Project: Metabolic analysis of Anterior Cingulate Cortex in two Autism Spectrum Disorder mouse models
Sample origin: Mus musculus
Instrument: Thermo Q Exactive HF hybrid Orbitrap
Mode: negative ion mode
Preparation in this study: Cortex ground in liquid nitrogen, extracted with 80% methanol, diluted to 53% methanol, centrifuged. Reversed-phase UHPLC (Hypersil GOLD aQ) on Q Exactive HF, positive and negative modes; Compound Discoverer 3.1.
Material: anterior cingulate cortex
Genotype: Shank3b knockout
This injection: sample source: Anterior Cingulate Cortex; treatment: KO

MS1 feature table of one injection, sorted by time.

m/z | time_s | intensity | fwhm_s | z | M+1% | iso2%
1232.6280 | 566 | 7.2e5 | 5 | 2 | 131 | -
1232.3776 | 566 | 2.7e5 | 4 | - | - | -
116.9051 | 566 | 1.7e5 | 2 | - | - | -
986.1019 | 566 | 1.1e5 | 3 | - | - | -
230.8701 | 566 | 8.7e5 | 257 | - | - | -
1233.3799 | 566 | 7.6e5 | 4 | - | - | -
116.9525 | 567 | 1.8e5 | 10 | - | - | -
115.9160 | 570 | 1.2e5 | 5 | - | - | -
384.9393 | 571 | 1.6e5 | 327 | - | - | -
820.0245 | 573 | 2.6e5 | 2 | - | - | -
236.0428 | 573 | 1.3e5 | 3 | - | - | -
763.2603 | 573 | 1.2e5 | 6 | - | - | -
885.3828 | 573 | 1.2e5 | 2 | - | - | -
920.6512 | 573 | 1.1e5 | 2 | - | - | -
851.4076 | 573 | 2.0e5 | 4 | - | - | -
235.9882 | 573 | 1.1e5 | 4 | - | - | -
790.4869 | 574 | 2.7e5 | 2 | - | - | -
763.4001 | 574 | 1.3e5 | 9 | - | - | -
962.6361 | 574 | 2.3e5 | 5 | - | - | -
962.7670 | 574 | 1.8e5 | 5 | - | - | -
115.9163 | 574 | 1.5e5 | 7 | - | - | -
160.8989 | 574 | 1.2e5 | 25 | - | - | -
790.7377 | 574 | 2.7e5 | 4 | - | - | -
820.0601 | 574 | 2.5e5 | 3 | - | - | -
819.9486 | 574 | 2.3e5 | 4 | - | - | -
922.3992 | 574 | 2.1e5 | 2 | - | - | -
885.9095 | 574 | 1.6e5 | 4 | - | - | -
922.6930 | 575 | 2.1e5 | 3 | - | - | -
922.5687 | 575 | 2.0e5 | 2 | - | - | -
851.7539 | 575 | 1.3e5 | 3 | - | - | -
790.7008 | 575 | 3.6e5 | 2 | - | - | -
885.5449 | 575 | 3.3e5 | 5 | - | - | -
885.6254 | 575 | 3.2e5 | 4 | - | - | -
115.9432 | 575 | 3.1e5 | 3 | - | - | -
851.4475 | 575 | 3.1e5 | 2 | - | - | -
885.7454 | 575 | 2.6e5 | 4 | - | - | -
116.9512 | 575 | 2.2e5 | 13 | - | - | -
790.6280 | 575 | 1.9e5 | 1 | - | - | -
922.7375 | 575 | 1.3e5 | 5 | - | - | -
887.9836 | 575 | 1.2e5 | 3 | - | - | -
160.9725 | 575 | 1.2e5 | 21 | - | - | -
851.6782 | 575 | 1.1e5 | 4 | - | - | -
922.4845 | 575 | 2.9e5 | 5 | - | - | -
962.5929 | 575 | 2.6e5 | 2 | - | - | -
922.6523 | 575 | 2.6e5 | 2 | - | - | -
819.8754 | 575 | 2.4e5 | 4 | - | - | -
851.3693 | 575 | 2.0e5 | 3 | - | - | -
1006.6195 | 575 | 1.5e5 | 3 | - | - | -
822.0193 | 575 | 1.4e5 | 3 | - | - | -
790.4128 | 575 | 1.1e5 | 2 | - | - | -
763.3310 | 575 | 1.1e5 | 7 | - | - | -
885.6662 | 576 | 3.6e5 | 3 | - | - | -
819.9874 | 576 | 3.2e5 | 3 | - | - | -
922.5267 | 576 | 2.6e5 | 2 | - | - | -
885.4635 | 576 | 2.5e5 | 1 | - | - | -
790.5576 | 576 | 1.4e5 | 7 | - | - | -
962.8549 | 576 | 1.3e5 | 5 | - | - | -
819.8394 | 576 | 3.9e5 | 1 | - | - | -
851.5630 | 576 | 3.1e5 | 5 | - | - | -
115.8996 | 576 | 2.5e5 | 3 | - | - | -
922.6125 | 576 | 2.3e5 | 5 | - | - | -
116.9527 | 576 | 2.1e5 | 3 | - | - | -
962.8116 | 576 | 2.0e5 | 5 | - | - | -
885.8250 | 576 | 1.8e5 | 4 | - | - | -
116.9071 | 576 | 1.7e5 | 3 | - | - | -
922.3576 | 576 | 1.6e5 | 5 | - | - | -
962.5500 | 576 | 1.5e5 | 6 | - | - | -
763.1921 | 576 | 1.5e5 | 4 | - | - | -
1006.3919 | 576 | 1.3e5 | 3 | - | - | -
962.7254 | 576 | 1.2e5 | 3 | - | - | -
851.6007 | 576 | 3.4e5 | 2 | - | - | -
790.6645 | 576 | 3.3e5 | 3 | - | - | -
885.7855 | 576 | 2.1e5 | 5 | - | - | -
790.5208 | 576 | 2.1e5 | 2 | - | - | -
763.3666 | 576 | 1.9e5 | 6 | - | - | -
819.7265 | 576 | 1.6e5 | 2 | - | - | -
236.0425 | 576 | 1.2e5 | 2 | - | - | -
115.9442 | 576 | 3.0e5 | 3 | - | - | -
885.5056 | 576 | 2.8e5 | 2 | - | - | -
763.2968 | 576 | 2.0e5 | 5 | - | - | -
790.5933 | 576 | 1.9e5 | 5 | - | - | -
820.0979 | 576 | 1.9e5 | 1 | - | - | -
885.7053 | 577 | 3.5e5 | 3 | - | - | -
851.6421 | 577 | 2.6e5 | 4 | - | - | -
1133.8018 | 577 | 1.4e5 | 6 | - | - | -
1054.7015 | 577 | 1.2e5 | 3 | - | - | -
851.4866 | 577 | 2.9e5 | 4 | - | - | -
819.9104 | 577 | 2.4e5 | 2 | - | - | -
235.0400 | 577 | 2.0e5 | 15 | - | - | -
1054.6032 | 577 | 1.2e5 | 2 | - | - | -
888.7040 | 577 | 1.1e5 | 2 | - | - | -
235.9056 | 577 | 1.1e5 | 2 | - | - | -
115.8981 | 577 | 3.2e5 | 3 | - | - | -
160.9392 | 577 | 2.6e5 | 5 | - | - | -
116.9056 | 577 | 2.1e5 | 10 | - | - | -
962.6809 | 577 | 2.1e5 | 6 | - | - | -
922.5687 | 577 | 1.8e5 | 3 | - | - | -
790.7711 | 577 | 1.3e5 | 4 | - | - | -
1134.0525 | 577 | 2.0e5 | 4 | - | - | -
115.9162 | 577 | 1.7e5 | 6 | - | - | -
